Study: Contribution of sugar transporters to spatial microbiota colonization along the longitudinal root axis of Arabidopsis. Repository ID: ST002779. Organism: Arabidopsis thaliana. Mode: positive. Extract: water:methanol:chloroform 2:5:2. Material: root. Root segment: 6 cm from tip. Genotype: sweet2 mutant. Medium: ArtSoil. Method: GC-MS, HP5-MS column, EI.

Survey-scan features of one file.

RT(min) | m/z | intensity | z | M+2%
14.75 | 226.0 | 1.8e3 | - | -
14.75 | 96.0 | 1.8e3 | - | -
14.75 | 213.0 | 1.7e3 | - | -
14.75 | 169.0 | 1.4e4 | - | -
14.75 | 187.0 | 1.1e4 | - | -
14.75 | 87.0 | 1.0e4 | - | -
14.75 | 86.0 | 8.7e3 | - | -
14.75 | 303.1 | 8.1e3 | - | -
14.75 | 168.0 | 7.5e3 | - | -
14.75 | 286.1 | 7.2e3 | 1 | -
14.75 | 85.0 | 6.6e3 | - | -
14.75 | 71.1 | 6.0e3 | - | -
14.75 | 112.0 | 5.5e3 | - | -
14.75 | 171.0 | 5.4e3 | - | -
14.75 | 379.1 | 4.3e3 | 1 | -
14.75 | 450.2 | 3.7e3 | 1 | 18
14.75 | 107.0 | 3.6e3 | - | -
14.75 | 347.1 | 3.5e3 | - | -
14.75 | 273.1 | 3.0e3 | - | -
14.75 | 153.0 | 2.5e3 | - | -
14.75 | 138.0 | 2.4e3 | - | -
14.75 | 253.0 | 1.9e3 | - | -
14.75 | 345.1 | 1.5e4 | - | -
14.75 | 330.1 | 1.3e4 | - | -
14.75 | 113.0 | 1.3e4 | - | -
14.75 | 242.1 | 1.3e4 | - | -
14.75 | 304.1 | 1.2e4 | - | -
14.75 | 240.1 | 1.2e4 | - | -
14.75 | 188.1 | 1.2e4 | - | -
14.75 | 259.1 | 1.2e4 | - | -
14.75 | 144.1 | 1.1e4 | - | -
14.75 | 448.2 | 1.1e4 | 1 | -
14.75 | 82.0 | 1.1e4 | - | -
14.75 | 209.1 | 1.1e4 | - | -
14.75 | 88.0 | 1.1e4 | - | -
14.75 | 336.1 | 1.1e4 | 1 | 18
14.75 | 200.0 | 1.1e4 | - | -
14.75 | 261.1 | 1.0e4 | - | -
14.75 | 99.0 | 1.0e4 | - | -
14.75 | 334.1 | 1.0e4 | - | -
14.75 | 290.1 | 9.2e3 | - | -
14.75 | 170.0 | 8.9e3 | - | -
14.75 | 389.2 | 8.8e3 | - | -
14.75 | 151.0 | 8.8e3 | - | -
14.75 | 141.0 | 8.2e3 | - | -
14.75 | 176.1 | 8.2e3 | - | -
14.75 | 257.1 | 8.1e3 | - | -
14.75 | 198.0 | 7.2e3 | - | -
14.75 | 316.1 | 6.7e3 | - | -
14.75 | 70.0 | 6.6e3 | - | -
14.75 | 346.2 | 6.4e3 | - | -
14.75 | 241.1 | 6.3e3 | - | -
14.75 | 350.1 | 6.1e3 | - | -
14.75 | 154.0 | 5.8e3 | - | -
14.75 | 61.0 | 5.7e3 | 1 | 13
14.75 | 328.1 | 5.4e3 | - | -
14.75 | 360.1 | 5.4e3 | 1 | -
14.75 | 97.0 | 5.0e3 | - | -
14.75 | 272.1 | 5.0e3 | - | -
14.75 | 420.2 | 4.9e3 | - | -
14.75 | 180.1 | 4.8e3 | - | -
14.75 | 185.0 | 4.7e3 | - | -
14.75 | 140.0 | 4.6e3 | - | -
14.75 | 288.1 | 4.2e3 | - | -
14.75 | 237.1 | 4.0e3 | - | -
14.75 | 335.1 | 4.0e3 | - | -
14.75 | 98.0 | 4.0e3 | - | -
14.75 | 182.0 | 3.9e3 | - | -
14.75 | 289.1 | 3.0e3 | - | -
14.75 | 409.2 | 2.9e3 | - | -
14.75 | 405.2 | 2.8e3 | - | -
14.75 | 139.0 | 2.7e3 | - | -
14.75 | 227.1 | 2.3e3 | - | -
14.75 | 181.0 | 2.2e3 | - | -
14.75 | 195.0 | 1.7e3 | - | -
14.75 | 121.0 | 1.7e3 | - | -
14.75 | 362.1 | 1.7e3 | - | -
14.75 | 167.0 | 1.7e3 | - | -
14.75 | 382.1 | 1.7e3 | - | -
14.75 | 352.1 | 1.7e3 | - | -
14.76 | 214.1 | 1.1e4 | - | -
14.76 | 554.3 | 9.6e3 | 1 | 26
14.76 | 317.2 | 9.2e3 | - | -
14.76 | 248.1 | 8.9e3 | - | -
14.76 | 126.0 | 8.3e3 | - | -
14.76 | 359.2 | 8.0e3 | - | -
14.76 | 155.0 | 7.5e3 | - | -
14.76 | 342.1 | 7.0e3 | - | -
14.76 | 271.1 | 6.9e3 | - | -
14.76 | 432.2 | 6.7e3 | - | -
14.76 | 67.0 | 6.6e3 | - | -
14.76 | 433.2 | 6.6e3 | - | -
14.76 | 196.1 | 6.0e3 | - | -
14.76 | 393.2 | 5.9e3 | 1 | 29
14.76 | 480.3 | 5.4e3 | 1 | 21
14.76 | 254.1 | 5.3e3 | - | -
14.76 | 152.0 | 4.8e3 | - | -
14.76 | 111.0 | 4.7e3 | - | -
14.76 | 249.1 | 4.3e3 | - | -
14.76 | 523.3 | 4.3e3 | - | -
